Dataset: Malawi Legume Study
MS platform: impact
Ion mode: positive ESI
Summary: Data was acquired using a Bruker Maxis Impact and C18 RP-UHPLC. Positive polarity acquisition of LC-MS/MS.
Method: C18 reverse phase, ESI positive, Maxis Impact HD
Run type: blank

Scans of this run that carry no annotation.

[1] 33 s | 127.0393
strong (>30%): 84.961 127.040
medium (5-30%): 82.067 87.012 102.971 120.980
weak (<5%): 85.945 99.000

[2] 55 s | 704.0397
strong (>30%): 644.010
medium (5-30%): 86.096 341.930 421.252 434.521 481.796 502.332 622.059 645.000 663.850

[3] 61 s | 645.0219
strong (>30%): 217.042 260.982 298.915 425.918 511.874 557.128 561.186 600.976 641.497 643.453

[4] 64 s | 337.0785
strong (>30%): 175.037 252.945 257.145 279.095 287.112 292.983 307.048 324.060 326.813 327.020

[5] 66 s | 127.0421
strong (>30%): 84.961 127.038
medium (5-30%): 81.069 84.048 102.971 109.027 116.879 120.981 124.037 125.003

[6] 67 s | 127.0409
strong (>30%): 127.038
medium (5-30%): 80.007 84.960 102.972 105.019
weak (<5%): 97.031 108.042 110.006

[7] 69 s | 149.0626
strong (>30%): 149.061
medium (5-30%): 83.018 99.003 104.027 105.035 122.019 129.999 131.966 132.003 132.101

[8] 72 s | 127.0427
strong (>30%): 84.960 127.040
medium (5-30%): 102.971 109.027
weak (<5%): 86.996 100.078 102.949 108.046 120.985

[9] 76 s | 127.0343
strong (>30%): 84.961
medium (5-30%): 81.035 84.043 99.993 102.959 102.972 120.982

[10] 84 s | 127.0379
strong (>30%): 84.961 127.040
medium (5-30%): 102.973
weak (<5%): 81.035 82.060 86.966 107.949 109.031 113.015

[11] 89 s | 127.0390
strong (>30%): 84.960 127.039
medium (5-30%): 102.972
weak (<5%): 84.041 97.027 99.002 99.076

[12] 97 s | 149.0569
strong (>30%): 149.060
medium (5-30%): 93.022 97.026 99.006 104.005 105.033 120.027 122.019 133.032 135.011

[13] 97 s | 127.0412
strong (>30%): 127.040
medium (5-30%): 84.962
weak (<5%): 82.065 108.044 109.021 110.982

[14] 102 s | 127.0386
strong (>30%): 127.040
medium (5-30%): 84.962 120.979
weak (<5%): 84.083 102.971 109.988

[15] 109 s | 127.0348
strong (>30%): 127.039
medium (5-30%): 80.051 83.945 84.958 101.031 102.968
weak (<5%): 120.979

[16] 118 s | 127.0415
strong (>30%): 84.962 127.041
medium (5-30%): 81.034 84.047 99.045 102.972 108.049 109.028
weak (<5%): 84.993 120.981

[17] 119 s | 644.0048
strong (>30%): 644.008
medium (5-30%): 340.811 370.809 431.861 444.058 538.896 574.833 641.004 641.508
weak (<5%): 238.161

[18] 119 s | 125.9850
strong (>30%): 84.961
medium (5-30%): 82.064 83.015 84.043 85.038 91.011 102.962 109.029 120.960 120.982

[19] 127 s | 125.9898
strong (>30%): 84.960
medium (5-30%): 80.048 88.990 108.047 109.032 111.048 116.005 120.985

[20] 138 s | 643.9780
strong (>30%): 295.200 301.339 312.961 317.887 327.974 363.889 480.870 537.985 597.149 640.994

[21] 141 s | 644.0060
strong (>30%): 644.010
medium (5-30%): 203.031 310.867 434.353 602.028 640.991
weak (<5%): 265.907 481.035 599.910 640.361

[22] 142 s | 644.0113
strong (>30%): 644.014
medium (5-30%): 322.045 400.801 405.088 420.508 542.009 542.791 622.056 623.059 640.071

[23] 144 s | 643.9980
strong (>30%): 337.205 372.869 378.970 395.946 405.047 429.509 435.959 469.942 523.994 641.022

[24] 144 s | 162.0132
strong (>30%): 84.960 114.024 125.986 138.986 139.983 140.033 143.999
medium (5-30%): 137.096 142.032 147.031

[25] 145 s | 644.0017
strong (>30%): 185.159 335.041 395.051 421.030 432.411 568.061 584.790 615.282 618.444 640.994

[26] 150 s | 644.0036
strong (>30%): 644.011
medium (5-30%): 320.930 353.278 474.998 486.817 503.035 521.350 572.252 640.993 641.068

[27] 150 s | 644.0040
strong (>30%): 644.011
medium (5-30%): 140.987 175.036 191.957 341.033 366.881 416.179 419.939 458.382 640.998

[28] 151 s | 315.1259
strong (>30%): 149.060
medium (5-30%): 85.035 117.998 133.103 149.037 150.062 156.891 252.123 264.005 284.929

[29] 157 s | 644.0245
strong (>30%): 386.847 404.022 416.338 418.157 473.297 496.985 513.022 555.524 561.963 641.013

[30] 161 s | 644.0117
strong (>30%): 644.011
medium (5-30%): 190.056 253.003 352.220 373.870 402.951 473.349 478.099 611.603 622.010

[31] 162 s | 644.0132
strong (>30%): 644.009
medium (5-30%): 308.936 337.219 465.977 473.260 485.331 538.836 552.475 579.940 641.512

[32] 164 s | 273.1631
strong (>30%): 273.166
medium (5-30%): 158.928 169.085 215.010 223.019 234.957 241.045 247.081
weak (<5%): 189.026

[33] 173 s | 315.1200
strong (>30%): 149.059
medium (5-30%): 105.031 149.035 150.063 152.076 186.894 224.942 232.134 235.068 250.942

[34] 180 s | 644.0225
strong (>30%): 644.013
medium (5-30%): 214.770 302.851 351.011 371.810 400.455 406.878 509.277 622.029 641.037

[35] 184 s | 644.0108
strong (>30%): 644.005
medium (5-30%): 227.029 247.084 415.877 447.429 504.048 518.932 525.794 562.129 562.411

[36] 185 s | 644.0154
strong (>30%): 644.011
medium (5-30%): 266.020 330.008 344.887 355.992 371.897 399.303 436.983 471.938 641.002

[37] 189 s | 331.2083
strong (>30%): 149.061 331.206
medium (5-30%): 99.988 139.152 222.943 226.058 262.935 268.107 294.980 329.194

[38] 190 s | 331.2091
strong (>30%): 331.210
medium (5-30%): 149.059 329.196
weak (<5%): 197.008 250.948 265.086 290.043 291.993 304.966 325.905

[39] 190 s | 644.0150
strong (>30%): 644.008
medium (5-30%): 215.982 302.955 350.843 368.788 399.439 412.883 467.786 602.026 615.247

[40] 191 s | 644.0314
strong (>30%): 256.967 315.797 349.978 403.977 406.972 438.896 465.970 516.794 595.524 602.014

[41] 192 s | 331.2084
strong (>30%): 331.210
medium (5-30%): 149.059 329.198
weak (<5%): 85.026 105.034 189.017 264.873 293.188 308.906 329.128

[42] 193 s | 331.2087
strong (>30%): 331.209
medium (5-30%): 149.060 329.187
weak (<5%): 131.001 178.935 247.972 248.973 295.178 313.098 313.928

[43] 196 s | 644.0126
strong (>30%): 644.016
medium (5-30%): 259.064 263.026 355.877 396.937 460.409 468.884 481.863 484.884 512.376

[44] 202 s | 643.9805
strong (>30%): 194.879 295.349 312.909 346.989 500.379 540.993 552.344 578.934 595.948 602.025

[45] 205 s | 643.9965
strong (>30%): 243.030 281.333 372.897 427.025 515.967 521.970 599.030 600.971 621.345 640.976

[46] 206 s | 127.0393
strong (>30%): 84.962 127.039
medium (5-30%): 84.930 102.971 105.026 108.046 116.974 120.980

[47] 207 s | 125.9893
strong (>30%): 84.961
medium (5-30%): 97.103 99.102 102.970 107.973 108.955 109.026 112.980

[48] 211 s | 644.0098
strong (>30%): 644.013
medium (5-30%): 303.933 413.993 434.176 456.483 512.205 591.875 640.996 641.983
weak (<5%): 622.031

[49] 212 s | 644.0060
strong (>30%): 644.009
medium (5-30%): 216.104 347.042 351.959 399.080 457.395 486.888 526.405 556.925 640.996

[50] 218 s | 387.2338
strong (>30%): 387.237
medium (5-30%): 224.051 226.002 307.054 328.107 329.165 335.214 337.851 353.012 365.995

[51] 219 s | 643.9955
strong (>30%): 183.993 365.421 424.050 494.493 502.942 541.892 546.912 589.050 590.484 641.004

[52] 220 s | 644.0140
strong (>30%): 644.010
medium (5-30%): 239.272 257.811 293.009 296.903 322.923 356.368 448.526 579.013 640.085

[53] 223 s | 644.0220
strong (>30%): 179.008 354.983 436.870 481.953 490.245 495.984 513.933 549.476 602.023 602.976

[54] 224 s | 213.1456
strong (>30%): 213.146
medium (5-30%): 110.064 149.937 158.059 168.996 174.028 187.996 190.968 196.119 202.984

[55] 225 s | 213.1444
strong (>30%): 213.146
medium (5-30%): 84.963 111.080 144.961 147.945 160.945 170.036 171.056 177.093 191.038

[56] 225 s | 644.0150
strong (>30%): 644.009
medium (5-30%): 160.003 254.939 266.980 301.098 331.211 462.002 472.938 476.146 579.898

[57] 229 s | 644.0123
strong (>30%): 644.013
medium (5-30%): 273.176 278.965 305.926 494.892 527.597 537.102 541.999 561.073 641.329

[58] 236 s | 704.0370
strong (>30%): 644.010
medium (5-30%): 199.069 311.001 325.943 421.900 465.876 606.589 614.598 644.992 691.761

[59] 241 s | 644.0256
strong (>30%): 117.998 134.922 239.025 272.940 349.042 349.921 474.983 513.940 561.567 569.513

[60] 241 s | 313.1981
strong (>30%): 149.060 313.201
medium (5-30%): 99.994 125.084 132.981 154.998 167.043 247.084 252.097 269.005
